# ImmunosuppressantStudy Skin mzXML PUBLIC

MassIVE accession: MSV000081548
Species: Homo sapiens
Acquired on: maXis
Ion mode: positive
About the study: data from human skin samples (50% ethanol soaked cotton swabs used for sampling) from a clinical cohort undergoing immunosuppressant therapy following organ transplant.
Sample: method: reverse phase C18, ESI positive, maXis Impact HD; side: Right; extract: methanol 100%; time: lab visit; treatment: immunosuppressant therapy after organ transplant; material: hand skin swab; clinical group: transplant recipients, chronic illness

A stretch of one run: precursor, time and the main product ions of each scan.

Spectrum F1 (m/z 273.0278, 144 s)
80.0506:4 92.0486:49 93.0507:6 95.0528:4 99.0370:4 108.0436:100 109.0473:18 110.0603:12 111.0788:4 112.0886:5 120.0453:5 121.1037:5 125.0872:5 138.0639:5 143.0775:5 149.0679:5 156.0120:33 157.0139:15 165.0935:4 181.0848:6 206.9995:5 207.0281:5

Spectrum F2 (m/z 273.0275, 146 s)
80.0498:6 92.0486:48 93.0527:18 105.0717:5 108.0443:100 109.0477:33 110.0600:12 116.0296:4 129.0537:5 137.0533:5 155.0794:5 156.0101:39 157.0153:9 159.0777:5 161.0960:5 163.0746:9 172.1349:5 176.1161:5 177.9682:5 182.0804:5 186.0981:5 247.0855:5

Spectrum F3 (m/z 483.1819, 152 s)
84.0796:7 94.0400:8 95.0489:9 97.0199:7 98.9874:7 127.0391:8 139.0401:7 157.0521:7 176.0314:8 211.0965:7 217.0227:7 251.1242:7 253.0909:9 253.1385:11 267.1546:10 279.1188:7 283.1497:9 295.1479:11 297.1132:12 377.1458:7 424.0840:8 483.1821:100

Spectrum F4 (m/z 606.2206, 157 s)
97.0671:39 181.0392:70 219.1079:39 250.1092:45 251.0928:46 267.1559:63 271.1245:39 279.0529:41 280.1365:42 305.0802:40 321.1691:76 322.1239:42 364.1333:40 365.1219:42 365.1541:95 365.1959:54 372.1812:41 396.0570:42 441.0526:39 504.6656:44 568.9560:45 606.2252:100

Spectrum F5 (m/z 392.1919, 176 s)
131.0501:4 137.0592:7 162.0675:9 163.0735:3 167.0719:6 172.0618:6 173.0693:4 177.0892:12 181.0470:3 189.0607:4 193.0867:5 195.1029:4 242.1405:4 260.1499:100 260.2953:4 261.1532:19 334.2002:3

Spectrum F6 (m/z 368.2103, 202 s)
108.0815:10 121.1037:10 139.0731:11 149.0903:10 167.0692:16 175.0806:10 207.0998:14 209.1136:14 218.0833:16 222.0181:10 233.1125:12 251.0834:15 251.1245:100 279.1545:16 281.1189:18 289.0762:11 291.1563:18 293.1264:14 309.1686:17 349.1970:15 366.2015:10 368.2140:15

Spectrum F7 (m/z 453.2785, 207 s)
62.9594:6 124.0936:6 133.0638:7 133.1029:6 139.0237:6 151.0380:9 205.1375:6 223.1367:7 249.1401:8 267.0927:8 267.1232:8 280.1498:7 285.1349:6 337.1422:6 368.3263:7 372.2734:7 383.1051:6 393.2162:9 435.2695:7 436.2477:10 451.2648:29 453.2825:100

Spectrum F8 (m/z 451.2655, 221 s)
107.0459:7 123.0743:11 137.0957:8 151.0787:9 173.1005:7 227.1306:7 239.1277:7 246.1411:8 251.1215:8 277.2248:7 311.1380:7 315.1943:9 318.9958:7 335.1825:13 391.2102:9 393.2206:9 426.1539:8 431.2108:7 433.2499:16 435.2751:14 449.2486:33 451.2654:100

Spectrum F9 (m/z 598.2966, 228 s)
88.8606:7 137.0631:8 139.0590:7 165.0617:7 167.0341:6 167.0702:9 182.0589:7 184.0729:100 186.0807:8 193.0469:8 195.0683:8 213.0514:7 265.1457:7 307.1962:11 314.0851:8 336.1864:13 353.1836:11 447.1127:7 481.2731:10 539.3350:8 595.3450:20 596.3470:16

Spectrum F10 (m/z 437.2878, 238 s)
109.0976:7 125.0940:9 147.0688:5 173.1139:6 175.0778:5 187.9748:5 207.0956:9 209.0779:5 210.1113:5 222.0687:5 262.1881:5 275.0370:5 363.2077:5 366.2389:5 377.1771:5 377.2292:10 417.2573:8 419.2697:14 435.2384:23 435.2721:26 435.7324:6 437.2885:100

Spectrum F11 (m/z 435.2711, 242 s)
97.0631:7 133.1005:7 137.0583:5 175.0916:7 179.0689:5 203.0598:6 213.1143:9 227.1283:8 231.2907:6 263.0824:12 281.0850:8 284.0664:6 291.1926:6 319.1584:6 335.1802:6 375.2098:8 377.2290:12 417.2642:12 419.2765:7 433.2237:8 433.2512:8 435.2703:100

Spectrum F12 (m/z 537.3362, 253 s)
125.0939:7 137.0520:10 167.1061:9 184.0771:11 187.1347:8 215.1319:9 220.0759:6 247.0605:7 249.1496:9 255.1006:7 263.0820:7 300.2162:7 309.1591:11 319.1523:10 379.1754:7 379.2036:11 411.1474:9 419.2413:7 477.2661:9 517.3131:15 535.3193:47 537.3372:100

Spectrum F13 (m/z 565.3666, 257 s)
119.0763:9 130.0920:9 137.0620:13 153.0549:9 155.1042:9 175.0943:9 193.1151:9 233.0842:9 239.0999:10 251.1167:9 282.1399:9 321.1670:13 325.1586:9 335.0891:16 361.2253:9 389.1575:10 445.2154:9 507.2439:9 545.2642:12 562.3818:9 563.3566:59 565.3708:100

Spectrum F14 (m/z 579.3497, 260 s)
97.0747:9 97.0985:12 122.1073:8 137.0957:10 143.0942:8 145.0255:7 155.0026:9 165.1247:7 191.1023:12 233.1573:9 265.1392:9 349.2136:8 350.1574:8 363.2120:14 367.1853:8 436.2397:8 463.2690:10 503.2620:8 521.3146:12 576.3227:8 577.3361:46 579.3492:100

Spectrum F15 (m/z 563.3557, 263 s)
85.0648:12 97.0650:22 123.0464:14 141.0882:11 150.0565:10 210.0995:13 251.1210:12 291.1450:15 295.1552:11 313.1150:11 335.1873:13 363.2073:13 363.2566:12 377.1999:11 419.2382:11 422.2347:14 465.2774:17 487.2819:14 505.3026:12 561.2963:14 561.3439:17 563.3531:100

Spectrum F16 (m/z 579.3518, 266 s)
125.0975:13 139.0378:12 193.1151:11 227.1199:11 239.0074:13 250.1564:12 267.1563:20 353.1878:11 361.2084:11 363.2536:11 365.2339:13 379.2071:11 383.1142:12 403.2467:11 403.4707:12 437.2457:12 519.2845:12 521.3043:15 576.3116:12 577.2542:12 577.3328:54 579.3496:100

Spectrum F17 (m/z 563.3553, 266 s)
109.0679:11 113.0608:19 140.0695:11 151.1189:11 163.1142:10 165.0894:10 229.1364:13 249.1919:10 265.1078:9 302.1687:10 308.1582:10 308.1976:12 337.1152:10 359.1679:11 361.0965:11 405.1926:10 449.2836:17 505.3098:10 507.3222:17 547.3568:10 561.3331:32 563.3553:100

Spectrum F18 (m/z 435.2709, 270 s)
85.0723:4 97.1044:4 107.0839:4 109.1026:4 135.0769:5 153.0927:4 159.1201:4 181.0822:6 185.1324:4 189.0849:4 213.1115:4 227.1221:6 228.1278:4 246.1162:5 265.1437:4 292.1487:5 307.1255:6 417.2205:7 433.2169:5 433.2541:13 433.3330:4 435.2706:100

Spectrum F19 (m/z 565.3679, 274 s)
119.0829:10 121.1024:11 136.0740:10 153.0920:10 184.0709:17 189.0876:10 214.1137:9 245.1010:10 251.1251:12 265.1392:13 293.1367:16 309.1631:9 349.1681:10 351.1770:12 363.2101:10 365.2178:12 413.2747:10 447.2202:10 507.3275:14 563.2823:13 563.3552:74 565.3645:100

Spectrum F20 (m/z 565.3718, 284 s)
103.0545:9 145.0284:12 153.0575:11 159.0878:11 177.0564:29 179.0646:10 185.0457:10 189.0876:11 204.1870:9 211.0968:12 219.0667:11 219.0983:11 251.1230:12 365.6788:10 371.1487:12 410.2361:10 421.2465:12 447.2697:14 505.3031:12 555.2360:10 563.3542:100 565.3724:85

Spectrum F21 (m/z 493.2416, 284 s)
81.0703:15 109.0651:7 136.0786:9 139.1130:7 148.1139:8 153.0871:7 175.1071:7 183.0976:11 189.1356:7 216.1395:7 221.0460:7 245.1379:12 251.1213:8 257.1531:11 277.1647:7 278.1502:7 299.1819:9 303.1598:8 333.2108:10 438.0425:7 491.2989:14 493.2390:100

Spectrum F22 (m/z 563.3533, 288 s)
97.1044:10 132.0847:8 143.0765:9 157.0772:9 171.0992:11 217.1471:9 227.1275:11 228.1337:9 287.1460:9 295.2131:8 314.1555:10 334.0982:10 335.2199:9 347.2231:9 369.1982:9 369.2701:9 387.2056:11 447.2638:9 465.2772:9 560.3171:12 561.3432:38 563.3558:100

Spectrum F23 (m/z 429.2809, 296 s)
97.0710:7 107.0846:11 113.0990:7 119.0872:6 133.0672:6 134.0697:6 135.1186:6 148.0582:6 175.1028:7 179.1072:10 181.0866:6 203.0673:9 218.1422:6 237.1425:6 240.1790:6 244.9086:9 251.0961:6 331.2181:7 342.1324:7 362.2102:7 387.2363:9 429.2809:100

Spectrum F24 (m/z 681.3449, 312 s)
107.0860:11 123.0861:9 184.0691:13 212.0992:9 227.1214:10 280.0701:12 293.2083:15 299.1098:9 306.2120:9 313.1684:10 338.2410:12 365.3364:11 400.3134:10 437.2067:11 447.2654:10 464.2654:10 493.2375:23 563.3516:10 679.2888:13 679.3559:21 679.4591:35 681.3438:100

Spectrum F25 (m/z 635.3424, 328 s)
93.0712:8 123.0420:8 142.0929:8 176.9919:8 189.1149:10 201.1674:8 227.1311:12 241.1519:13 249.1077:23 277.1744:8 293.1295:8 357.1904:12 378.2411:9 409.2130:19 410.2159:9 447.2358:18 448.2401:13 475.2340:16 479.0426:9 633.3614:39 633.4320:12 635.3382:100

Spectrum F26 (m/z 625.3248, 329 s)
125.9908:4 133.0992:4 184.0674:4 227.1286:3 269.9392:4 331.9535:4 393.9708:8 413.9807:4 415.9644:4 435.2365:4 437.2153:5 475.9944:8 477.9895:7 478.9821:4 540.0019:12 558.0182:7 559.0302:4 622.0279:100 623.0310:35 623.3404:8 625.3198:11

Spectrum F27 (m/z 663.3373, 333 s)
125.0964:12 151.1125:8 153.1290:7 159.1205:7 163.1080:12 175.1529:7 183.1031:7 184.0714:8 189.1168:7 209.1158:8 211.0948:12 223.0932:7 227.1339:9 249.1128:19 311.1276:7 373.2101:9 437.2141:12 475.2322:12 509.2529:7 547.3527:7 661.3750:7 663.3337:100

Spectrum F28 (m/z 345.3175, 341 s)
85.0980:7 92.8639:6 106.0703:8 121.1015:6 149.0339:6 158.0572:7 229.0763:8 241.1553:8 255.2327:100 255.2757:9 256.2325:21 257.2426:6 258.2401:6 282.2767:17 283.2706:6 287.1635:5 325.3369:6

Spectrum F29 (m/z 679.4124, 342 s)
85.0650:9 183.0465:9 184.0731:20 189.1147:12 203.0588:10 227.1236:19 233.1604:9 279.1209:11 281.1363:10 283.1411:9 337.2153:11 375.2073:9 376.2109:9 403.2431:12 429.2531:10 462.3320:9 626.4135:9 643.4037:11 645.3196:12 677.3764:12 677.3926:10 679.4139:100

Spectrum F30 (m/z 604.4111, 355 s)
93.0712:9 95.0470:10 109.1015:11 119.0850:9 125.0955:10 140.0729:9 157.0872:9 185.1295:9 193.1234:10 197.1375:10 227.1255:17 299.2300:9 319.1807:10 321.1833:10 323.1866:11 393.1730:10 415.2298:25 445.2868:15 467.3207:10 561.3638:23 562.3553:12 604.4083:100

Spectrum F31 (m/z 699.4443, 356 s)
121.1044:6 139.0778:5 191.1057:5 195.1406:5 221.1170:6 281.0973:5 296.2886:5 331.2144:6 337.2105:6 355.2625:5 371.1585:9 393.1969:6 396.1245:5 403.1070:5 415.2318:7 424.1746:5 494.6766:6 605.3898:10 605.4235:7 681.4333:6 697.4183:7 699.4402:100

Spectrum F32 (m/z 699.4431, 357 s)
89.0578:10 123.0774:14 123.1194:10 127.1160:8 138.1329:9 153.0895:9 181.0526:9 201.1251:10 245.1413:11 295.1892:10 329.1698:10 353.2234:9 371.1605:10 395.9579:10 403.2029:9 429.2632:9 552.3022:9 605.4178:11 695.3339:9 697.3330:9 697.4269:16 699.4446:100

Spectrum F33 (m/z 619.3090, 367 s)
227.1276:13 269.9399:11 287.9479:13 290.9238:15 321.2388:13 331.9538:18 336.9430:12 351.9601:15 373.9604:19 393.9690:16 396.9417:11 413.9692:17 415.9767:12 475.9965:22 477.9887:59 479.0013:11 499.3571:21 540.0052:100 558.0178:21 617.3173:11 617.4445:12 619.3090:83

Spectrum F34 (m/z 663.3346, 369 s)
111.0477:4 125.0783:4 127.0751:4 137.1329:4 142.9417:4 183.0598:4 184.0716:8 211.1474:6 212.0352:4 217.1280:4 219.1344:3 264.1635:4 264.2363:4 325.1786:4 345.2037:4 363.2568:4 401.2139:4 464.1748:4 594.3762:4 628.4033:4 661.4486:100 663.3408:22

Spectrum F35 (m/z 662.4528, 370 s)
107.0859:9 109.1004:10 113.0587:8 125.1362:9 129.0719:9 173.1005:10 178.1623:10 184.0714:14 187.1095:14 209.0850:8 223.1384:8 231.2091:9 246.1442:8 255.1451:10 335.1730:13 401.3496:8 419.1855:8 429.7874:10 468.2598:9 495.3013:10 619.4046:12 662.4525:100

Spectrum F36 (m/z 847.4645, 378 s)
105.0677:3 125.1007:3 151.1125:3 183.0653:3 227.1300:7 228.1324:5 245.1367:5 246.1447:4 314.2728:3 347.0958:4 475.2716:3 483.3548:4 484.3684:3 485.3743:3 489.1910:3 503.2979:3 591.2250:6 591.2939:5 592.2191:3 752.5065:5 797.5849:3 847.4655:100

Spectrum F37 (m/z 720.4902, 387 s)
93.0731:8 97.1012:7 109.0651:7 135.0815:10 163.1092:7 164.1511:8 169.0450:7 227.1313:10 251.1591:8 252.1922:9 265.1853:7 279.0676:8 313.1998:7 333.2071:11 373.2770:7 386.1484:7 401.3456:7 421.3300:8 619.4310:8 620.4435:8 717.4511:12 720.4952:100

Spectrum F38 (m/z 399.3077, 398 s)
81.0722:3 81.0973:4 95.0860:2 99.0447:4 105.0842:3 107.0716:3 109.1032:4 155.0697:3 284.0771:3 299.1577:3 307.2061:3 309.2777:75 310.2827:26 311.2880:3 356.0704:3 397.2673:3 399.3074:100

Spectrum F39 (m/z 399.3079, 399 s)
81.0687:3 95.0854:4 121.1039:4 133.1041:3 135.1165:3 195.0242:3 206.1527:3 296.2930:5 309.2783:80 310.2825:17 311.2886:4 312.2897:3 324.3232:3 399.3070:100

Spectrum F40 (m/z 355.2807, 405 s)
95.0917:7 97.0612:7 161.0986:7 171.0369:7 189.1644:7 237.1159:5 310.3109:5 324.3283:6 353.2023:4 353.3494:16 355.2816:100

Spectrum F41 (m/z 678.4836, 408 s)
109.1024:12 133.0823:19 137.1004:10 156.9821:9 184.0719:9 187.1511:10 215.1582:10 227.1326:11 246.1349:10 247.0887:10 277.0984:12 289.2253:12 306.1735:10 317.2306:10 323.1422:9 359.1769:10 369.2252:10 453.4810:10 493.2793:12 521.3407:10 676.4392:12 678.4801:100

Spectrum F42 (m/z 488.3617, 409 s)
113.0990:4 121.0642:3 123.0796:4 127.1110:4 135.1093:3 177.1562:3 209.0953:3 313.2738:3 343.2043:3 470.3348:5 471.3179:3 485.1936:2 488.3620:100

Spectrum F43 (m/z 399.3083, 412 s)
109.1025:4 309.2773:26 310.2799:10 311.2933:100 312.2976:33 399.3071:48

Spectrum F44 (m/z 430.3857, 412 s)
95.0881:5 109.1047:6 131.0843:6 135.1024:6 149.0865:6 149.1380:5 181.1171:7 311.2953:100 312.2932:34 313.3008:6 324.3246:16 325.3266:13 336.3701:6 353.2958:5 428.3150:7 430.3892:9

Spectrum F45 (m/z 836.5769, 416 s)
132.9837:11 133.0825:10 137.0120:10 169.1204:11 175.1479:13 177.1097:12 184.0708:18 227.1229:10 263.1370:12 333.1241:10 347.2647:10 451.2411:11 491.2551:11 493.2466:12 553.3052:10 583.3593:16 630.4631:10 677.3711:11 833.4947:10 833.5363:13 834.3923:13 836.5807:100

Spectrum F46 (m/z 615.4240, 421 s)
85.0375:8 121.0644:9 123.1196:8 126.1029:8 138.0980:10 144.1205:9 151.1123:12 169.0251:8 173.0873:7 189.1134:9 193.1569:8 197.0806:8 211.1200:7 227.1275:10 317.1706:11 322.2339:9 327.2401:8 337.2620:9 436.1195:9 452.3288:8 515.3317:7 615.4227:100

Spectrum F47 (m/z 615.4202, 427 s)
113.0590:6 125.1008:7 133.0848:7 136.0092:6 159.0077:5 170.0907:6 243.1327:6 253.1487:7 256.1263:6 271.1262:7 287.1905:5 290.1375:7 317.1621:7 319.1849:5 334.2300:5 347.1905:6 375.2970:6 397.1841:5 399.7800:6 473.3269:5 536.9807:6 615.4222:100

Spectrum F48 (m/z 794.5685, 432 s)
793.5655:100 794.4493:1 794.5687:45

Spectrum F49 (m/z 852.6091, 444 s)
71.9637:1 155.1068:1 163.1118:1 191.1058:1 208.0927:1 292.2338:1 308.2643:1 346.2185:1 357.1508:1 371.1448:1 479.3744:2 492.3144:1 571.1196:1 641.3999:1 814.4420:1 836.5005:1 849.2953:1 849.5389:1 849.6060:2 850.5437:1 850.6398:1 852.6093:100

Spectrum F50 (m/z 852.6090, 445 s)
849.5279:1 852.6099:100

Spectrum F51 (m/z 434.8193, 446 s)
128.1145:55 133.9775:58 155.0671:68 159.1170:50 161.0431:58 173.1582:100 193.1291:58 195.9588:43 203.0220:52 203.1469:60 206.0867:68 215.1145:67 240.1667:52 266.1792:50 307.1082:68 313.1975:48 371.2396:85 387.2616:62 389.2515:53 403.0393:52 428.3151:68 433.2917:68

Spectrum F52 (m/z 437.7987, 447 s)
85.0650:47 95.0888:38 119.0873:42 138.0933:45 149.0316:41 152.1425:44 163.1145:42 165.0890:45 175.1504:44 185.0810:41 203.1839:45 211.0912:41 221.1084:41 257.1949:41 258.1763:51 265.1082:47 269.1281:51 296.1689:47 331.2126:37 342.2542:49 385.3102:34 437.8010:100

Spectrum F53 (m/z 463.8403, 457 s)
93.0713:47 109.1040:45 125.0829:45 173.1555:100 181.0716:44 195.1297:48 202.0245:44 211.1346:47 215.1236:48 277.1516:45 289.2322:56 311.2141:55 312.2317:45 331.1966:63 369.2599:75 371.2302:80 387.2718:79 389.2426:75 429.2825:83 446.3248:72 447.2947:97 448.2997:44

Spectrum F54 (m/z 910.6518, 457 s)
173.1527:1 907.7063:1 910.6517:100

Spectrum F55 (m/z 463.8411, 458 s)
115.1137:57 117.0903:63 173.1539:95 225.1571:33 251.1816:34 273.1668:37 274.1958:36 311.2152:49 313.2019:62 331.2062:51 369.2503:65 371.2378:100 383.3015:33 387.2761:65 389.2442:65 427.3043:41 429.2815:33 434.2917:36 447.2915:58 462.2737:35

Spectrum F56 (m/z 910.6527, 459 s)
115.1121:1 174.1565:1 910.6519:100

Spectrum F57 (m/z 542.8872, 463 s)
91.0611:48 99.0797:63 157.1203:60 165.1397:45 175.1344:55 195.9706:49 197.1124:44 209.1139:52 212.1107:51 233.0753:89 233.1701:46 244.1363:55 245.1425:45 254.2839:44 289.1052:100 313.1976:49 325.1608:49 371.2486:45 411.2678:44 439.2354:48 447.2834:48 487.3207:89

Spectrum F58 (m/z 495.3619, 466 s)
117.0893:12 125.0917:7 125.1318:6 140.0848:6 171.1384:6 184.0717:6 193.1262:8 227.1903:6 265.1047:7 289.2456:6 309.1320:7 313.2791:9 315.2721:7 363.0217:6 367.2036:7 381.2800:9 429.2814:8 447.3064:6 466.7314:6 477.2489:6 493.3444:6 495.3553:100

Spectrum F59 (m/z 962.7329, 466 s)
115.0735:6 115.1112:34 116.1157:7 117.0904:24 159.1348:9 173.1539:100 174.1594:10 175.1337:18 175.1631:5 216.1028:5 231.1949:24 232.1958:5 233.1758:7 269.0459:5 289.2337:10 309.2278:5 313.2746:5 347.2799:8 367.2736:5 495.3671:16 496.3735:6 962.7280:56

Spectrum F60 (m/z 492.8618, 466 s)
95.0832:49 101.0568:29 117.0890:74 125.0952:79 125.1207:32 127.1515:28 140.0754:30 143.0871:31 175.1291:34 197.1219:31 217.1428:100 239.2336:66 311.2177:39 313.2092:31 313.2704:70 314.2788:60 331.2016:29 371.2346:56 447.2905:38 455.3746:88 456.3790:52 491.3369:35

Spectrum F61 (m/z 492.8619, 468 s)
115.0727:28 115.1104:100 117.0912:91 173.1521:88 231.1889:32 233.1724:42 311.2154:46 313.1996:34 331.2087:64 369.2583:51 371.2401:45 372.2475:31 387.2714:49 389.2579:36 390.2503:25 427.3071:32 429.2846:65 430.2889:27 445.3102:42 447.2978:46 485.3420:30 487.3277:29

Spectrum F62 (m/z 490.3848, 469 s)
115.1127:78 117.0899:86 171.1420:27 173.1528:100 175.1331:32 234.1804:25 311.2196:49 313.2030:23 321.1245:42 331.2083:31 369.2589:33 371.2410:56 372.2482:24 387.2418:29 387.2705:52 389.2507:49 427.3022:32 429.2810:38 445.3127:52 447.2993:38 485.3389:27 487.3175:23

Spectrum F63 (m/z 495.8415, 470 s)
118.0940:3 173.1538:5 231.1955:3 273.1646:4 311.2187:3 313.1966:3 369.2566:4 370.2647:4 371.2411:3 389.2467:4 429.2785:4 445.3128:3 447.2901:2 487.4752:2 495.8407:100
